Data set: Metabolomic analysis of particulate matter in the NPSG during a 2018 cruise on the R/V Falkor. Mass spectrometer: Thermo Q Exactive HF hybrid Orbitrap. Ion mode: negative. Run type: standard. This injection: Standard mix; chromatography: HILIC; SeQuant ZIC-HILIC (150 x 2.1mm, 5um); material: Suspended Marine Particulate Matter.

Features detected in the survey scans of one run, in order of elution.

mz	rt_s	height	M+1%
123.813	340	9.5e4	-
99.044	341	2.4e5	-
100.970	341	1.3e5	-
194.905	342	1.8e5	-
103.030	342	1.4e5	-
247.119	342	9.6e4	-
278.133	343	1.3e5	-
213.149	344	4.0e5	-
61.009	344	2.0e5	-
65.013	347	6.8e5	-
136.051	347	4.3e5	-
60.947	347	2.6e5	-
227.293	347	2.5e5	-
103.030	347	1.9e5	-
116.927	348	7.0e5	-
60.974	348	1.7e5	-
101.285	349	2.2e5	-
214.080	349	1.6e5	-
289.130	351	4.3e5	-
127.039	352	2.8e5	-
100.762	352	1.9e5	-
239.140	353	1.5e5	-
114.935	354	5.0e5	-
141.003	354	2.6e5	-
162.066	354	1.7e5	-
219.124	354	1.6e5	-
280.265	354	1.2e5	-
363.167	354	1.1e5	-
229.108	355	1.6e5	-
133.051	356	3.1e5	-
186.078	356	2.7e5	-
100.971	356	2.1e5	-
198.078	356	1.5e5	-
187.061	356	1.0e5	-
100.762	356	1.9e5	-
119.034	356	1.8e5	-
275.151	356	1.4e5	-
61.009	357	1.7e5	-
155.071	357	1.3e5	-
375.203	357	1.2e5	-
99.019	357	1.1e5	-
237.124	358	3.5e5	-
71.013	358	2.5e5	-
68.013	359	5.2e5	-
82.029	359	4.5e5	-
60.966	359	4.3e5	-
114.019	359	1.8e5	-
199.097	359	1.3e5	-
287.114	359	1.2e5	-
261.150	359	1.0e5	-
110.035	360	5.0e5	-
101.077	360	3.9e5	-
101.042	360	3.6e5	-
273.098	360	1.9e5	-
331.176	360	1.1e5	-
275.114	361	2.0e5	-
257.103	361	1.6e5	-
96.976	361	1.1e5	-
96.008	363	1.1e5	-
60.967	364	6.5e5	-
60.957	364	2.4e5	-
277.130	365	7.4e5	-
291.145	365	3.1e5	-
245.103	365	2.6e5	-
100.969	365	1.6e5	-
146.024	365	1.6e5	-
128.034	365	1.4e5	-
243.088	365	1.1e5	-
100.948	365	1.0e5	-
114.935	366	3.9e5	-
135.030	366	1.0e5	-
173.045	367	2.9e5	-
157.086	367	1.5e5	-
275.150	367	1.2e5	-
189.077	368	2.4e5	-
219.124	368	1.5e5	-
117.055	369	1.9e5	-
157.015	369	1.6e5	-
217.072	370	1.1e5	-
83.049	371	1.4e5	-
287.114	371	9.6e4	-
103.030	372	2.1e5	-
61.027	373	3.3e5	-
271.119	373	2.0e5	-
96.056	373	1.9e5	-
155.999	373	1.5e5	-
82.029	374	6.9e5	-
148.051	374	6.8e5	-
136.051	374	6.7e5	-
120.056	374	6.4e5	-
123.055	374	6.3e5	-
131.035	374	6.0e5	-
65.997	374	5.9e5	-
111.055	374	5.9e5	-
150.066	374	5.8e5	-
171.067	374	5.5e5	-
163.062	374	5.3e5	-
81.045	374	5.3e5	-
159.066	374	5.1e5	-
121.051	374	5.0e5	-
122.035	374	4.7e5	-
86.024	374	4.7e5	-
130.040	374	4.3e5	-
186.078	374	3.9e5	-
95.024	374	3.6e5	-
173.082	374	2.7e5	-
108.019	374	2.5e5	-
75.008	374	2.1e5	-
84.008	374	2.0e5	-
127.050	374	2.0e5	-
305.125	374	1.7e5	-
60.967	375	7.6e5	-
60.957	375	2.1e5	-
60.870	376	6.1e5	-
99.008	376	2.2e5	-
141.003	376	2.0e5	-
213.073	376	1.7e5	-
241.108	376	1.6e5	-
227.092	376	1.3e5	-
227.201	377	1.3e5	-
226.054	379	1.1e5	-
82.029	381	5.5e5	-
148.051	381	3.6e5	-
107.024	381	2.9e5	-
147.067	381	2.6e5	-
257.103	381	1.3e5	-
123.901	381	8.1e4	-
100.762	382	1.4e5	-
303.145	382	1.2e5	-
93.008	383	1.2e5	-
96.008	383	1.1e5	-
200.173	384	1.3e5	-
80.916	384	1.0e5	-
114.935	385	4.3e5	-
229.108	385	1.2e5	-
368.026	385	2.3e5	-
74.024	385	1.4e5	-
155.071	386	1.9e5	-
60.976	386	1.3e5	-
127.050	386	1.2e5	-
247.119	387	9.4e4	-
113.060	388	1.7e5	-
219.124	388	1.6e5	-
157.015	389	1.1e5	-
114.935	390	3.3e5	-
108.056	390	1.6e5	-
165.078	390	8.3e4	-
121.040	391	1.2e5	-
241.108	393	1.3e5	-
136.076	393	1.1e5	-
471.943	393	1.1e5	-
293.108	394	1.3e5	-
261.135	394	9.2e4	-
60.974	395	1.9e5	-
214.080	395	1.6e5	-
243.088	395	1.1e5	-
191.975	395	9.7e4	-
80.916	395	9.2e4	-
117.055	397	1.3e5	-
198.955	398	9.3e4	-
84.008	399	1.7e5	-
130.040	400	3.5e5	-
198.078	400	1.6e5	-
135.030	401	7.3e5	-
268.077	401	4.2e5	-
307.054	402	3.4e5	-
227.201	403	1.1e5	-
157.086	403	1.1e5	-
60.967	405	4.4e5	-
391.198	405	1.2e5	-
66.009	405	1.7e5	-
96.976	405	9.5e4	-
60.870	406	5.2e5	-
95.979	406	1.9e5	-
61.027	407	3.0e5	-
61.036	408	2.3e5	-
191.975	408	1.1e5	-
114.935	409	3.7e5	-
105.045	409	3.6e5	-
187.061	409	2.1e5	-
93.008	409	1.7e5	-
96.056	409	1.2e5	-
247.119	409	1.1e5	-
191.093	409	9.9e4	-
134.959	410	1.0e5	-
61.017	412	6.3e5	-
560.876	413	7.2e5	-
339.905	413	5.7e5	-
135.970	413	3.7e5	-
203.092	413	3.6e5	-
217.108	413	3.5e5	-
249.970	413	3.4e5	-
79.956	413	2.9e5	-
241.108	413	2.3e5	-
227.288	413	2.1e5	-
105.959	413	2.1e5	-
347.171	413	1.7e5	-
146.072	413	1.5e5	-
315.145	413	1.1e5	-
117.055	414	1.0e5	-
